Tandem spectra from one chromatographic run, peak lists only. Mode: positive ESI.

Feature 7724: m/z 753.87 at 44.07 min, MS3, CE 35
692.0159 26
707.8740 100
730.1862 59

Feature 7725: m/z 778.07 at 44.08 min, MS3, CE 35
472.9352 58
555.7590 58
559.5941 22
566.3384 87
586.8337 67
679.1732 46
707.8593 77
711.5057 71
753.8956 100
756.9257 70
761.8908 7
764.3790 15

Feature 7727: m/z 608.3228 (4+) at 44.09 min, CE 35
547.6462 12
575.7101 56
644.1870 8
686.9409 12
720.4023 5
729.6894 85
730.3511 6
758.1496 5
767.4465 100
1949.5393 4
1972.2367 8
1981.7668 7
1999.9435 5

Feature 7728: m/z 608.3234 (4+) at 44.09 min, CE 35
547.4883 9
575.7621 39
687.0248 8
729.8051 100
761.4879 6
767.4678 80
1963.3845 6
1992.8531 7

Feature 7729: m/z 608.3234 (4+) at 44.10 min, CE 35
729.6241 66
767.1905 70
1844.8894 41
1865.8468 18
1875.0426 24
1900.9211 21
1918.8333 42
1932.2218 23
1963.6881 86
1984.6952 21
1985.4231 29
1990.3798 23
1997.2893 21
1998.0300 100

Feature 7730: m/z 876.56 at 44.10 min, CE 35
733.9507 19
753.7293 43
762.2852 56
786.3173 27
804.0504 27
805.8071 34
825.2299 22
829.5994 58
830.2153 26
833.6681 24
834.4968 27
835.4634 100
859.2700 30
863.3701 29

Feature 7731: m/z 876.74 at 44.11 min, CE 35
753.7476 16
761.9425 21
762.5466 29
786.4050 44
791.8992 18
802.3821 45
806.0343 17
822.6000 16
825.1890 17
829.8247 100
835.4387 41
838.4157 27
846.2071 35
848.8240 26

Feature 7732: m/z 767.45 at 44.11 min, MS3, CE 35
488.0172 38
643.9424 27
669.0069 36
686.2814 27
704.5549 23
723.6597 75
726.3759 36
728.1613 27
729.9348 100
733.1410 41
734.1910 94
734.8218 22
749.6116 79
752.8607 63

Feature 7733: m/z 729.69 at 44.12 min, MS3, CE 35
374.1166 34
534.5255 32
573.3610 32
591.0482 30
639.6964 78
644.5331 58
649.0733 54
654.3903 31
675.5804 28
677.9749 54
683.1050 63
687.0826 100
717.9394 29
718.7299 26

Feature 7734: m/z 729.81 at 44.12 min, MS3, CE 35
474.2349 17
590.9950 24
606.2827 26
631.5262 17
634.1102 20
643.7852 41
663.9382 27
669.7144 22
686.8090 100
687.4690 21
696.9654 35
715.0085 41
718.0491 37
720.4083 26

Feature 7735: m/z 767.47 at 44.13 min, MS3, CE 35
586.4440 17
597.6238 17
660.6260 13
669.2228 16
675.4059 20
677.8067 20
681.5419 18
697.0738 15
720.9805 25
724.0353 24
729.6055 100
730.2385 22
733.7009 17
734.4415 55

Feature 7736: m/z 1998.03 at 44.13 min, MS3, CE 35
1865.4827 26
1903.4966 33
1922.4385 14
1924.3931 12
1925.3020 15
1948.9924 61
1957.4006 100
1970.0171 78
1972.0652 20
1974.4922 31
1989.5857 17
1991.7844 75
1993.7039 83
1995.8665 20

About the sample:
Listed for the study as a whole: food metagenome, blank sample
Acquired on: LTQ-FT (Thermo Fisher Scientific)
Sample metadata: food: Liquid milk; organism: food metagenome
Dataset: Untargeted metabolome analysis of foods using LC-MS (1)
